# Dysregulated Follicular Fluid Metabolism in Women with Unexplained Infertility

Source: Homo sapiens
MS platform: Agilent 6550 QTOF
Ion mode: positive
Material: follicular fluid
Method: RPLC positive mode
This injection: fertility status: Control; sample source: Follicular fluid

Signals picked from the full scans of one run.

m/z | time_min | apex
161.0375 | 20.49 | 4.4e2
160.0034 | 20.49 | 3.2e2
201.0719 | 20.50 | 4.7e2
146.0908 | 20.50 | 4.3e2
153.0587 | 20.52 | 7.0e2
144.0640 | 20.52 | 6.4e2
281.2457 | 20.52 | 5.2e2
265.0592 | 20.52 | 4.8e2
155.1159 | 20.52 | 4.0e2
150.0564 | 20.52 | 4.0e2
542.5902 | 20.52 | 2.8e2
125.0589 | 20.54 | 9.7e2
145.0700 | 20.54 | 5.1e2
360.7019 | 20.54 | 4.6e2
169.1212 | 20.54 | 4.3e2
211.0897 | 20.54 | 4.3e2
172.9882 | 20.54 | 3.8e2
161.0581 | 20.55 | 6.7e2
141.0902 | 20.55 | 4.6e2
181.1209 | 20.55 | 4.2e2
317.2424 | 20.55 | 4.1e2
140.9853 | 20.55 | 3.3e2
158.0195 | 20.55 | 2.8e2
108.0663 | 20.59 | 1.5e3
215.0874 | 20.59 | 5.4e2
151.0379 | 20.59 | 5.4e2
207.0783 | 20.59 | 4.8e2
364.7219 | 20.59 | 4.1e2
102.0549 | 20.59 | 3.5e2
120.0899 | 20.62 | 7.5e2
241.0472 | 20.62 | 6.4e2
255.1051 | 20.62 | 5.6e2
145.0382 | 20.62 | 5.4e2
162.0520 | 20.62 | 4.7e2
209.1152 | 20.62 | 4.5e2
178.1222 | 20.62 | 3.6e2
162.0651 | 20.64 | 5.3e2
141.0322 | 20.66 | 3.9e2
385.3431 | 20.66 | 3.0e2
195.0982 | 20.67 | 8.4e2
103.0537 | 20.67 | 5.2e2
117.9936 | 20.67 | 5.0e2
155.0360 | 20.67 | 4.7e2
134.0692 | 20.67 | 4.2e2
182.0160 | 20.67 | 3.6e2
202.9988 | 20.67 | 3.1e2
240.0511 | 20.67 | 3.0e2
229.0101 | 20.67 | 2.8e2
107.0587 | 20.69 | 1.2e3
165.0635 | 20.69 | 4.9e2
150.0539 | 20.69 | 4.5e2
128.9503 | 20.69 | 4.4e2
161.0947 | 20.69 | 4.4e2
133.9752 | 20.69 | 4.1e2
118.0658 | 20.69 | 3.8e2
192.9299 | 20.69 | 3.4e2
132.9006 | 20.69 | 2.5e2
146.0593 | 20.71 | 8.0e2
137.0232 | 20.71 | 6.9e2
158.0820 | 20.71 | 4.5e2
191.0815 | 20.71 | 4.2e2
482.6347 | 20.71 | 3.3e2
123.0430 | 20.72 | 7.9e2
156.9760 | 20.72 | 2.8e2
162.0590 | 20.74 | 6.7e2
167.0691 | 20.74 | 6.3e2
193.0474 | 20.74 | 4.8e2
237.1467 | 20.74 | 4.0e2
175.0743 | 20.74 | 3.4e2
156.0322 | 20.74 | 2.8e2
100.0384 | 20.76 | 6.6e2
115.0742 | 20.76 | 4.6e2
117.0218 | 20.76 | 4.2e2
255.2303 | 20.76 | 3.7e2
223.0618 | 20.76 | 3.4e2
140.9864 | 20.76 | 3.2e2
202.0472 | 20.76 | 2.9e2
147.0443 | 20.80 | 1.2e3
108.0445 | 20.80 | 8.4e2
198.0928 | 20.80 | 5.2e2
252.7991 | 20.80 | 3.4e2
165.0539 | 20.82 | 7.1e2
237.0623 | 20.82 | 4.8e2
102.0544 | 20.82 | 4.5e2
208.9534 | 20.83 | 3.8e2
542.5897 | 20.83 | 3.2e2
129.0528 | 20.85 | 5.6e2
161.0686 | 20.85 | 4.1e2
189.0699 | 20.87 | 5.8e2
164.0519 | 20.87 | 5.4e2
240.0830 | 20.88 | 5.0e2
109.0281 | 20.90 | 6.5e2
211.0868 | 20.90 | 5.1e2
155.1066 | 20.90 | 4.6e2
284.2929 | 20.90 | 4.1e2
231.0834 | 20.90 | 3.6e2
129.9705 | 20.90 | 3.4e2
434.8547 | 20.90 | 2.5e2
146.9938 | 20.92 | 5.3e2
364.7194 | 20.92 | 4.1e2
